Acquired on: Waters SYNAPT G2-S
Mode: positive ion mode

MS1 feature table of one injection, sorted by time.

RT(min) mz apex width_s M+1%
13.86 408.787 3.0e2 20 -
13.86 248.359 3.0e2 24 -
13.86 127.972 2.6e2 20 -
13.86 404.773 2.1e2 28 -
13.86 157.897 2.0e2 32 -
13.93 117.935 2.9e3 55 -
13.93 142.967 2.1e3 36 -
13.93 262.856 1.7e3 36 -
13.93 192.928 9.4e2 28 -
13.93 303.882 7.3e2 28 -
13.93 135.992 7.0e2 43 -
13.93 218.867 6.1e2 59 -
13.93 172.862 5.5e2 36 -
13.93 168.917 4.0e2 83 -
13.93 136.463 3.3e2 39 -
13.93 187.405 3.2e2 32 -
13.93 369.834 3.1e2 43 -
13.93 260.861 2.9e2 31 -
13.93 189.945 2.8e2 32 -
13.93 256.376 2.3e2 39 -
13.93 205.414 1.8e2 31 -
13.99 411.755 1.2e3 34 -
13.99 247.891 1.1e3 75 -
13.99 402.805 3.9e2 20 -
13.99 210.946 3.8e2 24 -
13.99 129.983 2.9e2 52 -
13.99 461.736 2.0e2 36 -
13.99 397.796 2.0e2 52 -
13.99 281.867 1.7e2 31 -
14.07 367.826 9.3e2 43 -
14.07 219.897 5.8e2 86 -
14.07 285.883 4.4e2 36 -
14.07 206.948 3.8e2 47 -
14.07 217.892 3.7e2 34 -
14.07 392.816 3.5e2 47 -
14.07 408.852 3.5e2 67 -
14.07 216.931 3.4e2 55 -
14.07 185.892 2.8e2 55 -
14.07 223.958 2.8e2 31 -
14.07 407.821 2.2e2 32 -
14.07 250.838 1.9e2 16 -
14.07 189.936 1.7e2 44 -
14.13 348.884 5.8e2 47 -
14.13 308.860 5.2e2 52 -
14.13 313.882 4.5e2 44 -
14.13 309.856 3.7e2 36 -
14.13 471.787 2.7e2 36 -
14.13 267.370 2.5e2 44 -
14.13 258.864 2.5e2 36 -
14.13 269.878 2.5e2 34 -
14.13 228.883 2.4e2 43 -
14.13 180.425 2.3e2 20 -
14.13 128.952 1.9e2 47 -
14.13 297.832 1.8e2 28 -
14.13 156.993 1.4e2 44 -
14.13 234.922 1.4e2 28 -
14.13 220.927 1.4e2 28 -
14.20 328.873 2.3e2 59 -
14.20 280.864 2.1e2 20 -
14.20 365.836 2.0e2 39 -
14.20 220.923 1.9e2 28 -
14.20 446.800 1.9e2 39 -
14.20 242.894 1.7e2 31 -
14.20 184.055 1.4e2 44 -
14.26 210.931 7.3e2 16 -
14.26 321.884 4.9e2 23 -
14.26 260.886 2.8e2 23 -
14.26 325.872 2.8e2 51 -
14.26 195.930 2.6e2 32 -
14.26 270.893 2.5e2 39 -
14.26 412.766 2.4e2 40 -
14.26 179.937 1.9e2 28 -
14.26 229.882 1.8e2 51 -
14.32 211.933 4.7e2 59 -
14.32 195.087 2.1e2 28 -
14.32 382.840 1.5e2 24 -
14.39 263.905 4.9e2 40 -
14.39 226.963 2.7e2 51 -
14.39 271.909 2.6e2 47 -
14.39 177.127 1.5e2 28 -
14.45 256.878 3.0e2 44 -
14.45 135.946 2.6e2 28 -
14.45 241.897 1.7e2 21 -
14.45 136.922 1.5e2 20 -
14.53 248.904 4.3e2 44 -
14.53 211.928 3.8e2 20 -
14.53 289.910 3.2e2 28 -
14.53 295.869 2.5e2 55 -
14.53 191.916 1.5e2 47 -
14.59 172.923 1.8e2 24 -
14.59 207.933 1.8e2 39 -
